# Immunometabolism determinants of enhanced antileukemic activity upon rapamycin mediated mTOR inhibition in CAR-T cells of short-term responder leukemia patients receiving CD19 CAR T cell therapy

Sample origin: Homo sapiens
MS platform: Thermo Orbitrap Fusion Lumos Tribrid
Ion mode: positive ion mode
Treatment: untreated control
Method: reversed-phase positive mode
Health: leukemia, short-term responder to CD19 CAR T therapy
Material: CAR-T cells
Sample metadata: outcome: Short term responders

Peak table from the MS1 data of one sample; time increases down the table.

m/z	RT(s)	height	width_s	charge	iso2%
498.364	770	6.1e5	6	-	-
258.279	770	4.4e5	3	-	-
330.228	770	3.5e5	51	-	-
242.212	770	3.1e5	4	-	-
223.169	772	9.9e5	7	-	-
393.189	772	3.3e5	83	-	-
262.178	772	1.3e6	5	-	-
258.196	772	6.1e5	49	-	-
379.173	772	4.0e5	131	-	-
527.283	772	3.3e5	58	-	-
318.301	772	3.0e5	3	-	-
272.186	773	5.2e5	4	-	-
241.180	773	4.9e5	15	-	-
255.159	773	2.2e6	5	1	-
224.063	773	6.4e5	4	-	-
248.059	773	4.0e5	3	-	-
300.217	773	3.6e5	26	-	-
225.196	773	3.1e5	3	-	-
239.183	774	1.1e6	53	-	-
265.180	774	7.0e5	50	-	-
225.061	774	5.5e5	4	-	-
305.174	775	3.8e5	43	-	-
359.168	775	3.8e5	99	-	-
633.345	775	3.2e5	28	-	-
225.149	775	6.9e5	6	-	-
272.222	775	5.3e5	6	-	-
297.206	775	4.9e5	11	-	-
254.212	776	6.8e5	4	-	-
343.295	776	4.9e5	4	-	-
437.215	777	5.0e5	165	-	-
559.309	777	5.1e5	54	-	-
414.300	777	3.4e5	3	-	-
649.340	777	3.2e5	14	-	-
339.216	778	4.4e5	65	-	-
279.232	779	1.4e6	5	1	-
355.246	779	1.1e6	4	-	-
333.264	779	8.5e5	4	-	-
430.280	779	4.7e5	8	-	-
399.237	779	3.7e5	56	-	-
270.215	779	3.3e5	3	-	-
413.253	780	1.3e6	4	-	-
297.243	780	9.3e5	4	-	-
395.242	780	5.5e5	8	-	-
435.236	780	5.3e5	6	-	-
343.211	780	3.6e5	97	-	-
290.196	781	3.3e5	6	-	-
304.300	782	1.0e6	4	-	-
307.153	782	6.7e5	10	-	-
407.204	782	3.7e5	68	-	-
121.065	782	3.3e5	4	-	-
388.269	782	3.2e5	26	-	-
409.162	782	1.5e6	4	1	-
558.421	782	1.3e6	6	1	-
432.238	782	7.2e5	4	-	-
445.241	782	3.6e5	83	-	-
541.299	783	7.0e5	90	-	-
569.293	783	4.1e5	73	-	-
511.251	783	5.0e5	71	-	-
265.105	783	3.5e5	14	-	-
348.238	783	3.4e5	47	-	-
418.280	783	3.0e5	25	-	-
412.321	784	6.3e5	4	-	-
337.200	784	4.6e5	76	-	-
415.212	784	4.0e5	3	-	-
333.168	784	2.9e5	6	-	-
379.211	785	3.8e5	105	-	-
171.138	785	3.6e5	4	-	-
421.220	785	3.6e5	92	-	-
616.427	785	3.2e5	4	-	-
253.180	785	1.2e6	39	-	-
394.243	785	4.1e5	57	-	-
585.288	785	3.2e5	36	-	-
226.123	786	8.0e5	4	-	-
217.122	787	4.0e5	8	-	-
242.202	787	3.2e5	7	-	-
263.201	787	3.0e5	22	-	-
477.230	787	3.0e5	44	-	-
149.023	787	1.1e6	4	-	-
285.206	787	9.8e5	21	-	-
277.179	787	7.0e5	34	-	-
177.055	787	6.7e5	4	-	-
449.149	787	5.7e5	10	-	-
495.257	787	5.0e5	116	-	-
223.096	787	4.3e5	3	-	-
253.216	787	3.9e5	18	-	-
263.164	788	8.8e5	5	-	-
573.288	788	5.6e5	67	-	-
265.216	788	3.0e5	10	-	-
534.328	788	2.9e5	11	-	-
341.232	789	4.4e5	11	-	-
242.212	790	9.6e5	9	-	-
571.309	790	4.8e5	103	-	-
527.246	790	3.9e5	84	-	-
673.377	790	3.2e5	6	-	-
568.333	790	3.1e5	9	-	-
382.243	790	3.1e5	19	-	-
484.348	790	3.0e5	4	-	-
272.258	790	4.0e5	4	-	-
363.216	790	3.5e5	51	-	-
543.314	791	3.5e5	58	-	-
556.405	792	4.8e5	6	-	-
449.349	792	5.2e5	4	-	-
469.278	792	2.9e5	18	-	-
768.537	793	4.8e5	3	-	-
414.216	793	3.6e5	3	-	-
481.241	794	7.1e5	70	-	-
219.174	794	5.6e5	7	-	-
432.259	794	5.3e5	52	-	-
272.222	794	4.7e5	14	-	-
478.301	794	4.4e5	82	-	-
432.238	794	4.3e5	3	-	-
300.254	794	4.0e5	4	-	-
437.193	794	3.9e5	4	-	-
553.299	794	3.9e5	75	-	-
292.176	794	3.3e5	13	-	-
504.281	794	3.0e5	12	-	-
364.197	794	2.9e5	22	-	-
333.167	795	1.0e6	4	-	-
276.193	795	9.3e5	4	-	-
237.112	795	6.2e5	5	-	-
171.138	795	6.0e5	5	-	-
191.180	795	4.2e5	5	-	-
329.005	796	2.0e6	5	-	-
267.122	796	8.1e5	7	-	-
331.002	796	7.2e5	5	-	-
414.285	796	3.7e5	4	-	-
374.254	796	3.6e5	17	-	-
221.117	796	3.3e5	35	-	-
304.212	796	3.1e5	12	-	-
239.183	796	3.1e5	10	-	-
435.236	796	3.0e5	8	-	-
298.347	796	3.9e5	3	-	-
155.070	796	3.2e5	59	-	-
647.324	796	2.9e5	4	-	-
269.211	797	1.3e6	6	-	-
510.291	797	4.4e5	58	-	-
390.212	798	3.7e5	82	-	-
216.138	798	3.3e5	3	-	-
113.017	798	3.3e5	18	-	-
526.287	798	4.7e5	7	-	-
484.259	798	3.2e5	7	-	-
431.206	798	3.0e5	5	-	-
297.132	799	6.6e5	30	-	-
453.189	799	3.4e5	5	-	-
531.241	799	3.0e5	7	-	-
457.204	800	3.9e5	102	-	-
183.138	800	3.6e5	36	-	-
589.283	800	3.6e5	13	-	-
633.346	800	3.1e5	11	-	-
616.463	801	1.1e6	7	1	-
515.246	801	5.7e5	56	-	-
279.195	801	4.9e5	96	-	-
421.259	801	3.8e5	59	-	-
452.249	801	8.3e5	12	-	-
346.259	801	3.3e5	10	-	-
320.170	801	3.0e5	4	-	-
283.190	802	1.7e6	6	-	-
328.248	802	5.8e5	15	-	-
300.217	802	3.6e5	3	-	-
674.469	802	3.1e5	3	-	-
378.249	802	3.1e5	25	-	-
448.165	803	7.5e5	4	-	-
305.173	803	4.1e5	8	-	-
395.168	803	3.1e5	9	-	-
281.211	804	6.1e5	35	-	-
539.320	804	3.8e5	59	-	-
451.268	804	3.6e5	35	-	-
422.275	804	3.1e5	10	-	-
495.296	804	3.4e5	13	-	-
474.306	804	3.4e5	7	-	-
402.358	805	5.2e5	4	-	-
332.331	806	1.3e6	4	-	-
448.291	806	4.4e5	62	-	-
321.205	806	4.1e5	61	-	-
271.190	806	3.3e5	11	-	-
386.290	806	3.3e5	5	-	-
337.236	806	1.4e6	7	-	-
459.257	806	3.9e5	69	-	-
464.285	806	3.5e5	40	-	-
404.220	807	1.5e6	4	1	-
453.168	807	7.2e5	4	-	-
119.085	807	2.1e6	5	-	-
331.131	807	1.9e6	4	-	-
281.138	807	1.2e6	5	-	-
313.201	807	2.9e5	14	-	-
135.080	808	9.1e5	13	-	-
455.264	808	3.9e5	62	-	-
295.191	809	1.5e6	9	-	-
293.211	809	6.5e5	57	-	-
506.296	809	4.0e5	69	-	-
348.238	809	3.3e5	4	-	-
614.448	809	2.9e5	5	-	-
235.133	809	9.4e5	10	-	-
330.264	809	7.3e5	16	-	-
597.325	809	4.2e5	63	-	-
284.331	809	3.9e5	2	-	-
571.273	809	3.3e5	5	-	-
543.278	809	3.0e5	19	-	-
418.280	810	3.1e5	23	-	-
313.238	810	1.5e6	9	1	-
